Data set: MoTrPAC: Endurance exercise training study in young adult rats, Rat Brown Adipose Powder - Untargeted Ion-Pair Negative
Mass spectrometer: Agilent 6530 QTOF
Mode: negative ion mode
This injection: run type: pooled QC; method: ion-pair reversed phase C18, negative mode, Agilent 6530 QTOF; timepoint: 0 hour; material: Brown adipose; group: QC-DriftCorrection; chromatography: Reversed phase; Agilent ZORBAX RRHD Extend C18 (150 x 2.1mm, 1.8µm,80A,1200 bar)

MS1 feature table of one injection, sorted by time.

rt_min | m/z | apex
13.62 | 680.042 | 2.7e3
13.62 | 778.048 | 2.7e3
13.62 | 851.061 | 2.6e3
13.62 | 824.055 | 2.4e3
13.62 | 664.355 | 2.3e3
13.62 | 590.028 | 2.0e3
13.64 | 803.054 | 4.5e3
13.64 | 706.044 | 2.7e3
13.64 | 612.024 | 2.7e3
13.64 | 698.036 | 2.7e3
13.64 | 758.055 | 2.7e3
13.64 | 857.058 | 2.3e3
13.64 | 862.057 | 1.9e3
13.66 | 713.031 | 5.1e3
13.66 | 617.019 | 4.6e3
13.66 | 445.199 | 4.4e3
13.66 | 430.291 | 3.3e3
13.66 | 473.267 | 3.0e3
13.66 | 1122.998 | 2.8e3
13.66 | 638.033 | 2.8e3
13.66 | 827.054 | 2.6e3
13.66 | 841.056 | 2.5e3
13.66 | 521.003 | 2.5e3
13.66 | 774.050 | 2.5e3
13.66 | 614.025 | 2.3e3
13.66 | 640.027 | 2.3e3
13.66 | 636.033 | 2.0e3
13.66 | 810.060 | 1.9e3
13.66 | 896.984 | 1.9e3
13.67 | 996.741 | 7.9e3
13.67 | 725.039 | 4.7e3
13.67 | 649.025 | 4.5e3
13.67 | 569.013 | 3.8e3
13.67 | 359.185 | 3.8e3
13.67 | 726.044 | 3.5e3
13.67 | 722.045 | 3.5e3
13.67 | 776.048 | 2.9e3
13.67 | 772.050 | 2.8e3
13.67 | 508.999 | 2.6e3
13.67 | 674.035 | 2.5e3
13.67 | 802.053 | 2.3e3
13.67 | 668.031 | 2.1e3
13.67 | 459.091 | 2.0e3
13.67 | 822.059 | 1.9e3
13.69 | 362.158 | 7.1e3
13.69 | 1166.695 | 6.2e3
13.69 | 730.039 | 2.7e3
13.69 | 788.057 | 2.5e3
13.69 | 840.054 | 2.1e3
13.71 | 868.063 | 4.0e3
13.71 | 632.027 | 3.0e3
13.71 | 680.032 | 2.7e3
13.71 | 790.050 | 2.6e3
13.71 | 475.001 | 2.4e3
13.71 | 854.053 | 2.3e3
13.71 | 834.057 | 2.1e3
13.72 | 766.056 | 2.8e3
13.72 | 732.046 | 2.5e3
13.72 | 750.050 | 2.5e3
13.72 | 820.055 | 2.3e3
13.72 | 780.049 | 2.3e3
13.72 | 391.289 | 2.3e3
13.72 | 527.010 | 2.2e3
13.72 | 684.038 | 2.1e3
13.72 | 662.033 | 2.1e3
13.72 | 501.005 | 1.9e3
13.72 | 624.037 | 1.9e3
13.74 | 607.018 | 2.9e3
13.74 | 712.038 | 2.7e3
13.74 | 835.053 | 2.6e3
13.74 | 563.010 | 2.6e3
13.74 | 813.061 | 2.5e3
13.74 | 918.225 | 2.2e3
13.76 | 537.342 | 7.5e3
13.76 | 673.027 | 3.4e3
13.76 | 690.034 | 3.2e3
13.76 | 760.042 | 3.0e3
13.76 | 736.049 | 3.0e3
13.76 | 786.057 | 2.7e3
13.76 | 800.050 | 2.6e3
13.76 | 818.057 | 2.6e3
13.76 | 768.051 | 2.5e3
13.76 | 764.041 | 2.4e3
13.76 | 543.006 | 2.3e3
13.76 | 816.055 | 2.1e3
13.77 | 1019.703 | 9.6e3
13.77 | 515.314 | 4.1e3
13.77 | 782.482 | 3.7e3
13.77 | 796.495 | 3.4e3
13.77 | 731.030 | 3.4e3
13.77 | 621.018 | 3.0e3
13.77 | 784.060 | 2.3e3
13.77 | 780.059 | 1.9e3
13.79 | 838.543 | 7.4e3
13.79 | 525.342 | 4.1e3
13.79 | 621.362 | 3.2e3
13.79 | 703.035 | 3.0e3
13.79 | 728.040 | 2.8e3
13.79 | 770.052 | 2.8e3
13.79 | 141.017 | 2.7e3
13.79 | 712.412 | 2.5e3
13.79 | 62.987 | 2.1e3
13.79 | 812.046 | 2.1e3
13.79 | 862.070 | 2.1e3
13.79 | 838.058 | 1.8e3
13.81 | 255.160 | 4.3e3
13.81 | 667.017 | 3.4e3
13.81 | 694.034 | 3.1e3
13.81 | 613.019 | 3.1e3
13.81 | 601.012 | 2.9e3
13.82 | 964.267 | 4.2e3
13.82 | 1038.019 | 3.9e3
13.82 | 323.186 | 3.5e3
13.82 | 751.036 | 3.2e3
13.82 | 641.014 | 2.9e3
13.82 | 787.047 | 2.2e3
13.82 | 553.005 | 2.2e3
13.82 | 644.022 | 2.1e3
13.84 | 988.267 | 4.0e3
13.84 | 836.058 | 2.0e3
13.86 | 826.786 | 9.9e3
13.86 | 498.289 | 9.0e3
13.86 | 595.008 | 2.2e3
13.86 | 616.023 | 2.0e3
13.86 | 748.037 | 2.0e3
13.87 | 496.304 | 5.2e3
13.87 | 675.020 | 2.4e3
13.87 | 717.026 | 2.1e3
13.89 | 287.121 | 8.7e3
13.89 | 492.257 | 2.7e3
13.89 | 514.359 | 2.6e3
13.89 | 615.009 | 2.3e3
13.91 | 607.009 | 2.2e3
13.91 | 726.035 | 2.1e3
13.91 | 131.945 | 2.0e3
13.91 | 630.011 | 2.0e3
13.91 | 1167.043 | 1.9e3
13.91 | 748.024 | 1.9e3
13.92 | 426.261 | 3.6e3
13.92 | 1123.007 | 3.4e3
13.94 | 657.018 | 2.3e3
13.96 | 499.288 | 9.0e3
13.96 | 1166.694 | 5.9e3
13.96 | 473.220 | 2.9e3
13.96 | 328.198 | 2.8e3
13.96 | 1039.036 | 2.6e3
13.96 | 719.019 | 2.4e3
13.96 | 1175.051 | 2.1e3
13.96 | 1135.046 | 1.9e3
13.97 | 411.249 | 1.0e4
13.97 | 280.159 | 2.6e3
13.97 | 389.308 | 2.3e3
13.97 | 1187.060 | 2.2e3
13.97 | 1155.056 | 1.9e3
13.99 | 572.313 | 2.5e3
13.99 | 1117.047 | 2.5e3
13.99 | 1129.058 | 2.5e3
13.99 | 1095.048 | 2.3e3
13.99 | 1085.061 | 2.3e3
13.99 | 1181.048 | 2.2e3
13.99 | 687.023 | 2.1e3
13.99 | 1137.054 | 2.1e3
13.99 | 1063.046 | 1.9e3
14.01 | 1193.068 | 2.6e3
14.01 | 1105.052 | 2.5e3
14.01 | 1147.058 | 2.3e3
14.01 | 1161.061 | 2.3e3
14.01 | 1183.059 | 2.3e3
14.01 | 1035.043 | 2.1e3
14.01 | 1111.051 | 2.1e3
14.01 | 352.245 | 2.0e3
14.01 | 1091.056 | 2.0e3
14.01 | 1121.057 | 1.9e3
14.06 | 100.931 | 2.0e3
14.07 | 581.245 | 3.7e3
14.07 | 1169.020 | 2.7e3
14.07 | 402.283 | 2.0e3
14.09 | 1166.642 | 7.6e3
14.09 | 471.247 | 5.6e3
14.09 | 953.008 | 4.1e3
14.09 | 1109.009 | 3.1e3
14.09 | 1153.009 | 2.9e3
14.09 | 472.244 | 2.8e3
14.09 | 1055.010 | 2.7e3
14.09 | 1093.010 | 2.7e3
14.09 | 497.151 | 2.4e3
14.09 | 918.997 | 2.2e3
14.11 | 132.920 | 3.4e3
14.11 | 1189.018 | 2.5e3
14.12 | 996.707 | 9.4e3
14.12 | 911.733 | 9.3e3
14.12 | 512.270 | 3.4e3
14.12 | 1135.009 | 3.0e3
14.12 | 1115.005 | 2.8e3
14.12 | 1039.006 | 2.8e3
14.12 | 280.149 | 2.6e3
14.12 | 1159.019 | 2.5e3
14.12 | 115.916 | 2.3e3
14.12 | 1081.006 | 2.3e3
14.12 | 391.277 | 2.2e3
14.12 | 1108.022 | 2.2e3
14.12 | 1132.026 | 2.0e3
14.14 | 534.240 | 3.3e3
14.14 | 1145.010 | 3.3e3
14.14 | 1142.997 | 2.8e3
14.14 | 1187.006 | 2.7e3
14.14 | 1075.005 | 2.7e3
14.14 | 1197.014 | 2.6e3
14.14 | 467.267 | 2.6e3
14.14 | 449.312 | 2.5e3
14.14 | 1000.998 | 2.4e3
14.14 | 1077.006 | 2.2e3
14.15 | 1122.974 | 4.8e3
14.15 | 1165.014 | 2.9e3
14.17 | 1124.999 | 3.2e3
14.17 | 1101.000 | 2.9e3
14.17 | 1163.001 | 2.9e3
14.17 | 1048.995 | 2.8e3
14.17 | 1022.008 | 2.6e3
14.17 | 998.992 | 2.1e3
14.17 | 950.983 | 2.0e3
14.19 | 911.721 | 9.8e3
14.19 | 1016.251 | 4.2e3
14.19 | 1158.997 | 3.4e3
14.19 | 1148.998 | 3.1e3
14.19 | 1054.995 | 3.1e3
14.19 | 1096.999 | 3.0e3
14.19 | 1068.995 | 3.0e3
14.19 | 1098.996 | 3.0e3
14.19 | 1026.989 | 2.4e3
14.19 | 956.986 | 2.1e3
14.20 | 1081.668 | 9.1e3
14.20 | 1112.997 | 3.7e3
14.20 | 1144.996 | 3.4e3
14.20 | 1164.997 | 3.4e3
14.20 | 1084.994 | 3.3e3
14.20 | 1179.016 | 3.3e3
14.20 | 1126.997 | 3.2e3
14.20 | 1181.006 | 3.1e3
14.20 | 1114.994 | 3.0e3
14.20 | 1189.002 | 2.9e3
14.20 | 1136.999 | 2.9e3
14.20 | 1074.991 | 2.6e3
14.20 | 1002.994 | 2.6e3
14.20 | 1018.994 | 2.6e3
14.20 | 996.988 | 2.2e3
14.20 | 946.992 | 2.2e3
14.22 | 283.124 | 4.2e3
14.22 | 484.256 | 4.1e3
14.22 | 980.986 | 3.9e3
14.22 | 553.275 | 3.5e3
14.22 | 1174.998 | 3.3e3
14.22 | 694.926 | 3.1e3
14.22 | 1058.992 | 3.0e3
14.22 | 1110.996 | 2.9e3
14.22 | 1102.995 | 2.9e3
14.22 | 1185.006 | 2.9e3
14.22 | 1076.010 | 2.9e3
14.22 | 468.263 | 2.9e3
14.22 | 1072.996 | 2.8e3
14.22 | 1056.996 | 2.8e3
14.22 | 1034.992 | 2.7e3
14.22 | 1066.993 | 2.6e3
14.22 | 1016.990 | 2.6e3
14.22 | 1030.991 | 2.6e3
14.22 | 990.992 | 2.3e3
14.22 | 1036.985 | 2.2e3
14.22 | 918.985 | 2.0e3
14.22 | 586.251 | 2.0e3
14.24 | 1085.996 | 3.6e3
14.24 | 1183.000 | 3.5e3
14.24 | 1157.003 | 2.8e3
14.24 | 1144.008 | 2.8e3
14.24 | 1100.016 | 2.6e3
14.24 | 976.993 | 2.2e3
14.24 | 1000.986 | 2.0e3
14.24 | 512.280 | 2.0e3
14.24 | 968.002 | 1.9e3
14.25 | 952.995 | 5.0e3
14.25 | 868.022 | 4.3e3
14.25 | 1116.999 | 3.6e3
14.25 | 1150.998 | 3.5e3
14.25 | 1119.003 | 3.2e3
14.25 | 1038.986 | 3.2e3
14.25 | 1152.998 | 3.2e3
14.25 | 1104.996 | 3.1e3
14.25 | 1132.996 | 3.1e3
14.25 | 1046.996 | 2.9e3
14.25 | 1146.010 | 2.9e3
14.25 | 1040.995 | 2.7e3
14.25 | 940.003 | 2.6e3
14.25 | 1004.001 | 2.5e3
14.25 | 910.963 | 2.5e3
14.25 | 963.997 | 2.1e3
14.25 | 415.335 | 2.0e3
14.25 | 946.981 | 1.9e3
14.27 | 1196.011 | 3.7e3
14.27 | 1078.999 | 3.4e3
14.27 | 1140.996 | 3.3e3
14.27 | 1171.000 | 3.1e3
14.27 | 1196.999 | 3.1e3
14.27 | 1120.996 | 3.1e3
14.27 | 951.997 | 2.4e3
14.27 | 984.984 | 2.3e3
14.27 | 958.990 | 2.3e3
14.27 | 771.152 | 2.0e3
14.27 | 927.995 | 1.9e3
14.29 | 434.268 | 5.9e3
14.29 | 992.254 | 5.7e3
14.29 | 1082.995 | 3.3e3
14.29 | 1166.010 | 3.2e3
14.29 | 1090.996 | 3.1e3
14.29 | 1080.989 | 2.9e3
14.29 | 1116.010 | 2.9e3
14.29 | 1032.010 | 2.8e3
14.29 | 1050.996 | 2.8e3
14.29 | 1034.001 | 2.8e3
14.29 | 1192.012 | 2.8e3
14.29 | 1023.997 | 2.7e3
14.29 | 986.000 | 2.6e3
14.29 | 1086.009 | 2.6e3
14.29 | 1014.233 | 2.3e3
14.29 | 516.231 | 2.3e3
14.29 | 974.986 | 2.1e3
14.29 | 1036.998 | 2.1e3
14.29 | 956.994 | 2.1e3
14.29 | 970.995 | 2.0e3
14.29 | 968.988 | 1.9e3
14.30 | 1168.998 | 3.5e3
14.30 | 1155.001 | 3.3e3
14.30 | 1092.994 | 3.3e3
14.30 | 1178.998 | 3.2e3
14.30 | 1088.988 | 3.1e3
14.30 | 1106.998 | 3.0e3
14.30 | 544.254 | 2.9e3
14.30 | 1006.000 | 2.9e3
14.30 | 1014.990 | 2.9e3
14.30 | 1042.002 | 2.8e3
14.30 | 1027.995 | 2.8e3
14.30 | 1068.007 | 2.7e3
14.30 | 1078.010 | 2.7e3
14.30 | 1152.006 | 2.7e3
14.30 | 1020.992 | 2.6e3
14.30 | 960.000 | 2.6e3
14.30 | 994.986 | 2.4e3
14.30 | 402.280 | 2.3e3
14.30 | 988.987 | 2.2e3
14.30 | 919.991 | 2.2e3
14.30 | 972.987 | 2.1e3
14.30 | 978.979 | 2.0e3
14.30 | 811.968 | 2.0e3
14.32 | 1037.987 | 5.6e3
14.32 | 572.287 | 5.2e3
14.32 | 231.934 | 4.8e3
14.32 | 266.200 | 4.6e3
14.32 | 456.287 | 3.6e3
14.32 | 1130.999 | 3.3e3
14.32 | 1070.995 | 3.3e3
14.32 | 1008.002 | 3.2e3
14.32 | 1148.017 | 3.2e3
14.32 | 1082.006 | 3.2e3
14.32 | 1142.008 | 3.1e3
14.32 | 1104.007 | 3.1e3
14.32 | 1112.009 | 3.0e3
14.32 | 1150.011 | 3.0e3
14.32 | 1108.992 | 2.9e3
14.32 | 1126.008 | 2.9e3
14.32 | 1188.012 | 2.8e3
14.32 | 329.193 | 2.8e3
14.32 | 1060.992 | 2.7e3
14.32 | 1056.004 | 2.7e3
14.32 | 1010.992 | 2.5e3
14.32 | 1044.992 | 2.5e3
14.34 | 401.881 | 9.7e3
14.34 | 1176.011 | 3.4e3
14.34 | 1146.992 | 3.4e3
14.34 | 1134.009 | 3.3e3
14.34 | 1128.009 | 3.2e3
14.34 | 989.997 | 3.1e3
14.34 | 280.147 | 3.1e3
14.34 | 1162.010 | 3.0e3
14.34 | 1054.005 | 3.0e3
14.34 | 1100.007 | 3.0e3
14.34 | 1096.006 | 3.0e3
14.34 | 1184.995 | 3.0e3
14.34 | 527.292 | 3.0e3
14.34 | 1090.007 | 3.0e3
14.34 | 1193.000 | 2.9e3
14.34 | 975.997 | 2.9e3
14.34 | 1088.005 | 2.9e3
14.34 | 1168.015 | 2.9e3
14.34 | 965.997 | 2.8e3
14.34 | 1018.002 | 2.8e3
14.34 | 1062.993 | 2.7e3
14.34 | 1184.018 | 2.7e3
14.34 | 995.995 | 2.6e3
14.34 | 1012.987 | 2.6e3
14.34 | 1022.995 | 2.5e3
14.34 | 991.996 | 2.4e3
14.34 | 999.998 | 2.3e3
